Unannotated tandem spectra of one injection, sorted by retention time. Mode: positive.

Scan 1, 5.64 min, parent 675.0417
675.043  100 / 673.372  17 / 673.035  25 / 672.711  15 / 393.204  5 / 391.188  5 / 266.150  5 / 254.141  5 / 229.114  6 / 199.091  5 / 188.101  12 / 177.112  21 / 166.087  7 / 146.093  7 / 144.078  17 / 140.117  5 / 133.086  14 / 129.102  6 / 122.065  6 / 120.079  6 / 119.069  5 / 110.069  5 / 102.067  8

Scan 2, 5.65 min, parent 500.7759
498.006  20 / 445.873  15 / 437.240  21 / 419.211  19 / 394.221  25 / 393.208  28 / 316.869  15 / 233.067  31 / 221.138  16 / 218.101  23 / 190.120  27 / 189.039  20 / 188.103  28 / 177.112  100 / 174.067  19 / 166.088  26 / 155.096  30 / 152.060  40 / 146.097  22 / 145.016  26 / 144.076  50 / 133.085  68 / 131.057  20 / 124.081  33 / 111.039  15 / 102.068  38

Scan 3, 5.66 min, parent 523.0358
523.037  100 / 521.533  41 / 521.281  73 / 520.276  19 / 510.776  15 / 375.193  22 / 284.140  19 / 277.093  23 / 251.044  15 / 233.067  37 / 218.097  27 / 210.115  20 / 207.053  19 / 196.085  19 / 189.040  21 / 188.100  30 / 177.113  31 / 174.077  16 / 163.029  21 / 161.045  26 / 152.056  28 / 144.074  15 / 139.032  20 / 138.031  16 / 133.084  30

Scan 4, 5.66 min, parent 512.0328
512.027  39 / 510.528  42 / 510.271  58 / 437.237  25 / 305.158  21 / 303.146  20 / 277.087  27 / 240.108  47 / 233.069  74 / 196.084  26 / 189.045  25 / 188.102  35 / 183.076  26 / 182.059  24 / 177.112  84 / 174.072  47 / 166.089  34 / 161.041  26 / 155.094  25 / 152.059  46 / 148.038  28 / 146.093  47 / 144.076  63 / 134.090  24 / 133.085  100 / 131.059  31 / 124.080  24 / 102.066  24

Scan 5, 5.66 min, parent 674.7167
673.032  70 / 672.939  24 / 672.700  26 / 660.718  22 / 658.358  25 / 638.586  24 / 626.274  30 / 622.037  25 / 569.311  23 / 516.258  23 / 515.268  23 / 508.841  31 / 473.889  22 / 419.217  29 / 393.198  38 / 309.188  26 / 262.136  29 / 232.126  36 / 218.091  22 / 210.120  28 / 199.094  34 / 188.102  59 / 177.113  100 / 166.087  37 / 157.104  23 / 153.079  22 / 144.075  86 / 141.106  23 / 134.083  35 / 133.085  89 / 129.099  49 / 124.079  37 / 102.067  28

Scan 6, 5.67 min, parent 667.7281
658.033  12 / 657.356  13 / 648.857  12 / 623.344  12 / 623.018  17 / 622.026  80 / 609.091  12 / 558.009  17 / 553.128  12 / 534.780  12 / 513.850  12 / 463.252  19 / 372.134  13 / 340.847  12 / 340.172  13 / 339.167  13 / 311.162  12 / 276.149  14 / 265.810  12 / 255.922  13 / 229.994  12 / 221.137  34 / 210.117  15 / 199.127  13 / 188.100  27 / 179.113  15 / 177.112  59 / 166.089  14 / 155.097  36 / 152.144  14 / 146.094  22 / 144.078  43 / 140.033  12 / 133.085  100 / 124.080  55 / 102.070  37

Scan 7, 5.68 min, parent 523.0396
523.035  66 / 521.281  56 / 393.207  33 / 276.157  39 / 262.127  43 / 240.120  34 / 232.128  31 / 210.114  36 / 190.116  33 / 189.041  51 / 177.111  66 / 175.093  33 / 174.073  63 / 166.091  37 / 161.063  37 / 152.058  41 / 144.076  67 / 140.031  38 / 137.063  33 / 133.086  100 / 131.060  32 / 124.082  31 / 111.042  38 / 102.068  33 / 100.997  34

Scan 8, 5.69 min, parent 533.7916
533.787  84 / 532.283  100 / 531.288  30 / 525.292  22 / 471.176  25 / 375.198  27 / 328.157  36 / 321.123  22 / 233.064  33 / 227.076  23 / 210.122  27 / 189.042  38 / 188.103  27 / 184.055  22 / 177.110  30 / 174.070  24 / 166.090  39 / 161.044  24 / 145.016  26 / 144.076  36 / 139.028  24 / 138.029  38 / 133.084  57 / 131.060  39

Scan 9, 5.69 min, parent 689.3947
689.384  100 / 687.714  21 / 687.386  47 / 657.363  14 / 650.977  11 / 622.031  27 / 602.019  20 / 582.006  14 / 540.009  12 / 525.291  21 / 520.024  12 / 419.224  11 / 394.175  11 / 388.316  12 / 188.107  18 / 184.083  11 / 177.111  31 / 166.094  29 / 165.078  19 / 155.097  30 / 146.093  21 / 144.075  21 / 143.051  12 / 137.060  11 / 133.083  44 / 102.068  21

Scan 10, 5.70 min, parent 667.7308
650.984  14 / 650.287  15 / 634.825  16 / 631.284  16 / 630.954  15 / 623.035  20 / 622.029  100 / 586.663  18 / 565.091  15 / 551.279  17 / 517.018  15 / 483.026  14 / 479.058  14 / 432.982  16 / 428.199  20 / 428.047  14 / 413.218  15 / 398.918  14 / 301.002  16 / 298.166  17 / 266.911  15 / 254.142  17 / 247.141  15 / 218.109  14 / 207.120  15 / 199.130  18 / 177.111  38 / 166.092  22 / 157.081  15 / 156.074  17 / 146.091  19 / 145.077  15 / 133.084  43 / 133.063  22 / 124.079  27 / 102.067  21

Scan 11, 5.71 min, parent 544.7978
544.793  100 / 543.292  89 / 541.785  33 / 439.233  33 / 437.230  25 / 405.191  26 / 350.181  38 / 277.095  30 / 254.141  51 / 251.084  27 / 232.128  31 / 210.116  59 / 207.053  37 / 195.059  31 / 188.102  41 / 177.110  52 / 174.074  33 / 166.088  53 / 163.027  35 / 161.041  48 / 152.060  25 / 147.037  29 / 145.014  29 / 144.077  48 / 138.033  25 / 133.084  80 / 120.045  46

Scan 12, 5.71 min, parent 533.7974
525.293  19 / 481.255  39 / 375.189  16 / 284.132  17 / 277.090  20 / 254.136  17 / 218.096  30 / 210.114  29 / 199.127  17 / 199.098  17 / 196.084  27 / 188.101  28 / 177.111  57 / 175.081  22 / 174.076  17 / 166.088  31 / 152.060  18 / 146.093  19 / 144.076  83 / 133.085  100 / 124.083  23 / 102.068  19

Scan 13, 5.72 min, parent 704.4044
704.397  100 / 702.729  14 / 702.389  24 / 702.053  14 / 701.382  18 / 649.846  13 / 646.183  13 / 645.011  14 / 644.005  65 / 622.023  17 / 596.319  14 / 537.287  13 / 523.500  13 / 517.113  13 / 501.675  12 / 463.497  14 / 459.270  17 / 446.537  15 / 393.214  20 / 304.163  13 / 304.118  12 / 233.059  14 / 221.140  38 / 214.115  12 / 201.125  21 / 200.099  12 / 196.150  12 / 188.100  19 / 177.109  48 / 166.085  21 / 157.081  13 / 155.094  22 / 146.094  23 / 144.076  22 / 133.084  39 / 124.078  22

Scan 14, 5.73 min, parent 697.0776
694.005  18 / 645.353  18 / 622.021  20 / 616.174  17 / 556.053  20 / 552.291  16 / 530.976  18 / 503.915  17 / 500.080  16 / 493.289  16 / 488.492  18 / 456.250  19 / 429.032  17 / 393.664  18 / 393.210  16 / 327.899  16 / 265.170  17 / 262.143  21 / 254.139  16 / 232.122  17 / 223.122  17 / 221.136  29 / 210.118  27 / 207.086  19 / 202.133  17 / 177.109  41 / 168.106  17 / 155.098  44 / 146.090  20 / 144.077  53 / 137.069  21 / 133.085  100 / 124.081  38 / 111.069  17 / 102.066  32 / 89.061  18

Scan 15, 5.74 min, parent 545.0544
543.545  16 / 543.297  53 / 532.284  19 / 480.240  16 / 262.123  15 / 251.078  21 / 233.070  28 / 218.100  17 / 210.113  17 / 199.094  15 / 196.079  22 / 188.105  41 / 178.112  25 / 177.111  100 / 175.096  18 / 174.071  16 / 166.086  60 / 159.100  16 / 155.091  15 / 152.058  16 / 146.093  21 / 144.076  59 / 133.085  67 / 124.080  34 / 102.070  46

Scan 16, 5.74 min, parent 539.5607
525.287  15 / 523.283  20 / 523.033  16 / 395.262  25 / 393.205  23 / 303.144  17 / 284.142  19 / 277.097  20 / 232.119  22 / 221.137  26 / 210.117  15 / 207.056  15 / 196.083  25 / 190.120  30 / 188.102  28 / 177.112  66 / 175.096  22 / 174.071  33 / 166.089  34 / 152.059  20 / 144.074  52 / 139.053  21 / 137.067  23 / 133.084  100 / 124.080  37

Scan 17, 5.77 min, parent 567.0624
567.062  100 / 565.558  37 / 565.303  47 / 481.262  16 / 372.695  15 / 349.177  26 / 277.094  17 / 262.133  18 / 233.058  22 / 221.137  28 / 199.089  18 / 196.078  21 / 188.102  26 / 177.112  36 / 174.069  15 / 166.090  30 / 161.042  15 / 155.100  20 / 146.092  16 / 144.075  71 / 139.055  15 / 139.031  14 / 133.086  67 / 131.055  41

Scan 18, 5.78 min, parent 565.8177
437.232  25 / 435.215  22 / 425.215  21 / 329.169  25 / 277.094  24 / 270.117  23 / 221.142  26 / 218.096  36 / 188.103  31 / 177.112  85 / 174.070  38 / 168.106  21 / 166.088  84 / 152.059  24 / 146.094  20 / 144.075  90 / 133.086  100 / 131.059  24 / 102.069  36

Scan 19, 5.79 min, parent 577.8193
577.817  100 / 576.312  31 / 569.315  13 / 565.567  13 / 565.555  15 / 564.032  16 / 523.271  14 / 507.254  13 / 262.122  14 / 233.070  16 / 232.129  18 / 222.141  14 / 221.140  21 / 188.101  28 / 177.112  37 / 174.072  19 / 166.089  26 / 152.062  17 / 146.092  13 / 144.076  48 / 139.050  13 / 139.031  17 / 137.062  18 / 133.086  67 / 111.040  14 / 102.067  21

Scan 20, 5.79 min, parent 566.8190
565.294  18 / 419.219  17 / 375.203  19 / 347.160  20 / 277.100  36 / 233.073  27 / 232.129  26 / 221.138  25 / 219.133  15 / 210.113  16 / 199.101  15 / 196.082  17 / 189.041  14 / 188.104  26 / 177.111  67 / 175.097  15 / 174.065  19 / 168.103  18 / 166.088  44 / 155.099  19 / 152.058  17 / 146.092  25 / 144.075  53 / 133.085  100 / 131.074  16 / 124.080  37 / 111.072  16 / 102.068  47

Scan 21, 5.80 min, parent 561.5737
542.271  17 / 507.278  14 / 481.253  14 / 421.227  15 / 393.211  16 / 350.177  20 / 309.193  16 / 305.159  18 / 298.168  15 / 240.110  21 / 232.126  20 / 221.138  19 / 210.116  18 / 207.021  15 / 204.770  14 / 196.086  18 / 188.099  20 / 177.111  61 / 175.090  22 / 168.106  22 / 166.087  31 / 152.058  16 / 146.092  19 / 144.076  63 / 137.057  21 / 133.086  100 / 131.055  20 / 124.082  21 / 102.067  41

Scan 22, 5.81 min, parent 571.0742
569.314  24 / 556.316  20 / 556.052  24 / 525.287  33 / 507.265  27 / 481.253  19 / 468.403  23 / 435.230  20 / 420.229  21 / 419.214  19 / 393.207  40 / 331.175  29 / 309.202  23 / 262.126  29 / 221.141  21 / 207.049  20 / 199.098  21 / 188.099  47 / 183.056  26 / 177.111  86 / 174.070  27 / 166.088  50 / 146.094  33 / 144.077  69 / 139.051  46 / 133.085  100 / 124.079  68 / 122.061  25

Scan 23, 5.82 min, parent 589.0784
589.079  100 / 587.574  50 / 587.321  28 / 525.283  22 / 462.195  13 / 393.209  15 / 349.170  17 / 284.137  15 / 277.098  13 / 262.123  18 / 249.111  23 / 233.071  14 / 221.138  22 / 210.114  17 / 196.085  18 / 188.100  34 / 177.110  54 / 175.081  16 / 174.069  20 / 166.088  61 / 155.097  14 / 152.058  14 / 146.066  13 / 144.075  78 / 133.086  57 / 131.057  20 / 111.039  15 / 102.067  16

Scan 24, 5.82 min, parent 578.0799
576.563  9 / 576.318  30 / 525.293  8 / 405.205  8 / 331.166  10 / 292.133  11 / 233.064  9 / 218.095  13 / 210.114  9 / 196.086  8 / 190.122  16 / 188.104  10 / 177.110  41 / 174.074  14 / 168.104  12 / 166.087  10 / 155.096  15 / 152.057  14 / 147.098  8 / 146.092  14 / 145.018  11 / 144.076  29 / 139.031  11 / 134.086  14 / 133.086  100 / 131.064  14 / 124.080  19 / 102.068  32

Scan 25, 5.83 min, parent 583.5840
569.311  19 / 525.298  13 / 438.237  15 / 375.196  18 / 331.170  12 / 321.131  11 / 264.150  11 / 262.130  15 / 221.138  15 / 218.095  28 / 210.111  11 / 196.084  11 / 190.121  12 / 188.100  36 / 177.112  57 / 175.100  11 / 174.070  14 / 166.089  41 / 157.086  14 / 152.057  13 / 146.091  24 / 144.076  68 / 133.085  100 / 124.080  52 / 102.066  19

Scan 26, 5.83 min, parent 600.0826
600.084  100 / 598.320  38 / 597.312  16 / 579.299  15 / 437.240  16 / 393.206  14 / 337.204  15 / 262.129  23 / 236.123  22 / 233.070  20 / 232.128  18 / 210.114  24 / 196.084  20 / 190.117  14 / 189.038  16 / 188.103  16 / 177.112  69 / 174.072  24 / 166.088  56 / 161.048  20 / 144.075  66 / 137.063  15 / 133.085  48 / 102.065  15

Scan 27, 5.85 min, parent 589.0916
587.574  16 / 586.993  12 / 586.037  12 / 569.309  15 / 551.296  10 / 464.222  17 / 419.230  11 / 277.094  15 / 221.136  26 / 210.117  12 / 199.092  11 / 188.102  22 / 177.112  56 / 168.108  14 / 166.087  31 / 155.099  13 / 152.059  14 / 146.092  25 / 144.075  35 / 137.061  14 / 133.085  100 / 131.071  11 / 124.080  32 / 117.087  10 / 102.067  57

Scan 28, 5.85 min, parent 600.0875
598.580  43 / 598.337  40 / 583.342  19 / 569.316  26 / 535.793  18 / 515.277  19 / 481.259  22 / 394.219  19 / 359.195  20 / 287.146  26 / 277.087  19 / 262.119  18 / 233.065  30 / 221.136  45 / 210.112  28 / 188.098  20 / 177.111  91 / 174.071  20 / 166.089  35 / 161.062  22 / 160.045  20 / 152.055  20 / 149.079  32 / 146.092  30 / 144.075  75 / 137.063  22 / 133.085  100 / 131.094  24 / 131.058  31 / 124.079  63 / 113.060  24 / 111.075  20 / 102.067  26

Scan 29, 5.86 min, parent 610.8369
610.836  100 / 609.327  26 / 604.321  13 / 525.292  12 / 507.276  12 / 491.261  13 / 437.233  15 / 435.220  13 / 331.173  17 / 284.132  12 / 265.166  15 / 262.124  12 / 232.126  15 / 221.138  25 / 189.043  16 / 188.101  24 / 177.111  33 / 174.071  12 / 166.089  51 / 146.095  15 / 144.074  74 / 133.086  70 / 124.082  20 / 102.067  28

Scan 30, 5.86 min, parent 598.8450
481.256  12 / 447.233  10 / 393.195  12 / 265.163  12 / 254.144  11 / 240.107  9 / 233.067  13 / 221.136  17 / 210.115  16 / 196.082  11 / 190.120  10 / 188.102  20 / 178.115  14 / 177.111  51 / 174.074  11 / 168.106  11 / 166.089  34 / 160.042  9 / 155.098  13 / 146.092  31 / 144.074  27 / 133.085  100 / 131.060  13 / 124.079  60 / 117.090  14 / 113.062  10 / 102.067  37

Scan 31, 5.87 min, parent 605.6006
588.829  14 / 569.311  14 / 525.273  12 / 481.265  14 / 437.228  19 / 391.193  13 / 349.181  19 / 262.121  20 / 254.141  17 / 240.109  17 / 221.137  23 / 210.114  15 / 196.082  14 / 190.116  11 / 188.101  19 / 178.113  15 / 177.112  60 / 175.087  19 / 168.107  11 / 166.088  31 / 160.043  17 / 155.098  20 / 152.057  18 / 146.093  26 / 144.077  57 / 137.066  14 / 133.086  100 / 131.061  13 / 124.080  32 / 102.067  31

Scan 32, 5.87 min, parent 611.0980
609.585  18 / 609.330  12 / 525.284  13 / 434.930  8 / 233.070  8 / 221.138  19 / 199.128  9 / 190.120  19 / 189.036  10 / 178.116  8 / 177.110  46 / 174.069  13 / 168.106  9 / 166.089  24 / 155.094  11 / 152.056  8 / 149.084  9 / 146.094  18 / 145.077  8 / 144.074  48 / 137.062  17 / 134.087  12 / 133.085  100 / 131.062  13 / 124.080  35 / 117.089  10 / 102.067  22

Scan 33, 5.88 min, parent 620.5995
620.590  10 / 559.017  7 / 558.015  37 / 541.007  12 / 540.004  100 / 478.983  7 / 477.991  48 / 475.996  23 / 457.983  9 / 455.984  23 / 415.973  19 / 413.974  20 / 393.967  28 / 373.961  6 / 353.949  9 / 351.962  10 / 331.953  15 / 329.959  5 / 311.946  6 / 291.941  6 / 290.924  6 / 289.942  10 / 287.951  6 / 274.931  6 / 245.939  7 / 221.137  7 / 210.116  7 / 196.081  7 / 188.102  7 / 177.111  18 / 174.071  6 / 166.088  19 / 146.091  6 / 144.076  14 / 133.086  13 / 124.080  9

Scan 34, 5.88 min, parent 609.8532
608.088  16 / 569.307  15 / 551.302  13 / 349.182  15 / 239.144  13 / 232.127  16 / 221.141  14 / 218.099  17 / 210.116  13 / 199.121  16 / 177.112  74 / 175.092  18 / 168.106  34 / 166.089  41 / 155.099  32 / 152.057  23 / 146.094  30 / 144.075  43 / 138.033  14 / 134.091  20 / 133.086  100 / 131.067  30 / 124.078  71 / 120.080  13 / 117.089  16 / 111.075  23 / 102.066  86

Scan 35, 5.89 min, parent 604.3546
601.077  18 / 592.813  21 / 567.305  20 / 540.009  23 / 435.219  20 / 375.202  18 / 370.240  22 / 349.182  22 / 287.155  23 / 284.133  20 / 265.160  25 / 254.147  19 / 233.069  28 / 221.137  23 / 221.115  48 / 210.114  37 / 188.104  23 / 178.116  32 / 177.111  61 / 168.105  29 / 166.089  57 / 146.093  51 / 144.074  60 / 133.086  100 / 131.055  23 / 124.079  65 / 113.061  21 / 102.068  39

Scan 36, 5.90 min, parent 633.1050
633.101  100 / 631.594  24 / 631.345  24 / 613.338  11 / 525.289  11 / 438.242  9 / 437.234  9 / 393.212  12 / 277.094  10 / 265.166  13 / 254.142  11 / 232.132  20 / 221.135  12 / 210.116  19 / 199.090  9 / 188.101  13 / 177.113  50 / 175.093  9 / 174.072  11 / 166.089  56 / 164.090  8 / 146.093  11 / 145.019  9 / 144.077  32 / 143.067  9 / 133.087  47 / 131.057  8 / 124.082  9 / 102.066  14

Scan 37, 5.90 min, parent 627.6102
624.035  14 / 613.337  12 / 569.309  12 / 525.285  17 / 507.285  22 / 481.262  16 / 437.229  13 / 419.219  14 / 393.208  15 / 265.162  14 / 262.125  14 / 233.070  15 / 221.137  28 / 219.118  11 / 210.118  18 / 196.084  18 / 188.104  49 / 177.111  89 / 175.092  15 / 166.089  49 / 155.097  25 / 149.085  22 / 146.092  35 / 144.075  59 / 134.088  12 / 133.085  100 / 131.058  16 / 124.081  29 / 102.067  33

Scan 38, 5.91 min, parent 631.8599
630.091  10 / 620.577  9 / 613.342  9 / 507.285  9 / 479.248  8 / 331.172  10 / 265.164  9 / 254.144  10 / 232.128  10 / 221.137  15 / 211.117  9 / 210.113  11 / 199.090  10 / 196.084  9 / 188.102  29 / 178.113  10 / 177.110  53 / 174.071  18 / 166.088  38 / 155.097  16 / 152.057  9 / 146.093  20 / 144.076  44 / 134.087  9 / 133.085  100 / 124.080  37 / 117.088  10 / 115.074  10 / 102.067  41

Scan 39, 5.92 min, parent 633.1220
631.597  10 / 631.353  7 / 631.026  6 / 569.308  6 / 525.293  6 / 349.178  6 / 321.113  6 / 265.167  6 / 254.137  6 / 232.129  7 / 221.138  10 / 219.112  6 / 218.097  6 / 210.117  11 / 207.785  6 / 199.092  7 / 196.084  8 / 188.103  13 / 177.110  78 / 175.094  7 / 168.107  10 / 166.090  13 / 161.041  7 / 155.098  22 / 152.061  9 / 146.094  17 / 144.076  19 / 134.089  6 / 133.086  100 / 131.070  9 / 124.080  37 / 117.090  7 / 113.059  7 / 102.066  31

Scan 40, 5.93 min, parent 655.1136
655.115  100 / 653.606  22 / 653.361  12 / 507.274  7 / 375.195  7 / 276.154  5 / 265.163  8 / 254.138  6 / 240.112  6 / 221.138  5 / 221.115  8 / 210.113  12 / 188.102  20 / 177.110  32 / 174.072  7 / 168.106  7 / 166.088  26 / 146.095  5 / 144.076  19 / 133.086  36 / 124.081  12 / 102.067  6

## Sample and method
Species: Homo sapiens
Instrument: maXis
Sample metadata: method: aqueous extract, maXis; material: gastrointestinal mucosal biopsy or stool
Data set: Human dataset
Repository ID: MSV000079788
